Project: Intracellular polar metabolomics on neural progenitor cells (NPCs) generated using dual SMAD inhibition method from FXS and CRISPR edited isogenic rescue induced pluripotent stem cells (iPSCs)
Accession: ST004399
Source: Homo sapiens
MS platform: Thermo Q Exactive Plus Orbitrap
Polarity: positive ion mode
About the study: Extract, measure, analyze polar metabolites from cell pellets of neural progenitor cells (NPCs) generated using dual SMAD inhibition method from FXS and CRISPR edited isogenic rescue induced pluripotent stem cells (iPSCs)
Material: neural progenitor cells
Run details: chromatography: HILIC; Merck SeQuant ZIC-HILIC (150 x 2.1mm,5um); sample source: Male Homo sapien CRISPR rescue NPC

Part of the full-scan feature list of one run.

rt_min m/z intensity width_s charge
15.86 91.054 1.1e5 12 -
15.86 268.127 7.6e4 17 -
15.86 250.051 7.6e4 29 -
15.86 224.092 5.6e4 36 -
15.86 128.143 4.9e4 7 -
15.86 190.086 4.9e4 14 -
15.86 111.064 4.9e4 20 -
15.86 81.034 4.8e4 17 -
15.86 140.997 4.7e4 14 -
15.86 292.187 4.6e4 9 -
15.86 75.094 4.4e4 38 -
15.86 165.113 4.0e4 12 -
15.86 71.061 4.0e4 13 -
15.88 137.071 1.9e5 95 -
15.88 95.086 5.3e4 25 -
15.88 182.129 4.8e4 53 -
15.88 197.128 4.6e4 19 -
15.90 120.066 4.0e4 9 -
15.93 250.118 6.4e4 56 -
15.93 118.091 6.2e4 6 -
15.93 205.086 5.4e4 16 -
15.93 192.138 5.2e4 25 -
15.93 175.086 4.7e4 10 -
15.95 172.112 6.2e4 42 -
15.95 140.034 5.8e4 12 -
15.95 121.076 5.4e4 36 -
15.95 109.029 4.2e4 7 -
15.95 365.207 3.6e4 10 -
15.95 157.028 3.4e4 10 -
15.98 137.107 6.3e4 35 -
15.98 177.066 4.9e4 12 -
15.98 203.081 4.5e4 14 -
15.98 259.128 4.0e4 13 -
15.98 270.097 3.6e4 14 -
16.00 223.154 4.8e4 9 -
16.00 280.162 4.1e4 12 -
16.02 152.082 4.4e4 14 -
16.02 116.118 4.3e4 12 -
16.05 154.097 5.2e4 13 -
16.05 313.175 4.8e4 76 -
16.05 178.134 4.4e4 7 -
16.05 145.063 4.4e4 16 -
16.05 81.070 4.1e4 32 -
16.05 165.070 3.9e4 16 -
16.07 268.127 6.0e4 17 -
16.07 292.187 5.5e4 13 -
16.07 125.060 4.8e4 16 -
16.07 164.057 4.8e4 13 -
16.07 117.139 4.8e4 45 -
16.07 239.160 4.8e4 16 -
16.10 91.054 9.5e4 12 -
16.10 198.112 4.2e4 10 -
16.12 127.087 5.3e5 13 -
16.12 119.086 1.3e5 42 -
16.12 136.056 6.9e4 27 -
16.12 123.052 5.6e4 13 -
16.12 180.138 3.7e4 13 -
16.14 218.984 4.9e4 9 -
16.14 383.217 4.7e4 26 -
16.17 126.103 2.6e5 20 -
16.17 268.076 6.3e4 13 -
16.17 120.066 5.2e4 23 -
16.17 141.121 4.6e4 9 -
16.17 89.055 4.5e4 16 -
16.17 177.095 4.3e4 42 -
16.19 168.138 5.4e4 84 -
16.19 219.134 4.0e4 12 -
16.19 115.050 3.6e4 7 -
16.22 127.087 5.2e5 12 -
16.22 136.056 8.1e4 14 -
16.22 102.013 5.2e4 14 -
16.24 120.091 6.0e4 74 -
16.24 81.034 5.0e4 12 -
16.24 99.044 5.0e4 9 -
16.24 206.067 5.0e4 38 -
16.24 148.116 5.0e4 12 -
16.26 113.035 5.0e4 30 -
16.26 149.096 4.1e4 16 -
16.26 268.244 3.8e4 10 -
16.29 133.134 4.0e4 16 -
16.29 189.160 3.5e4 10 -
16.31 119.086 1.3e5 9 -
16.34 84.012 3.8e4 33 -
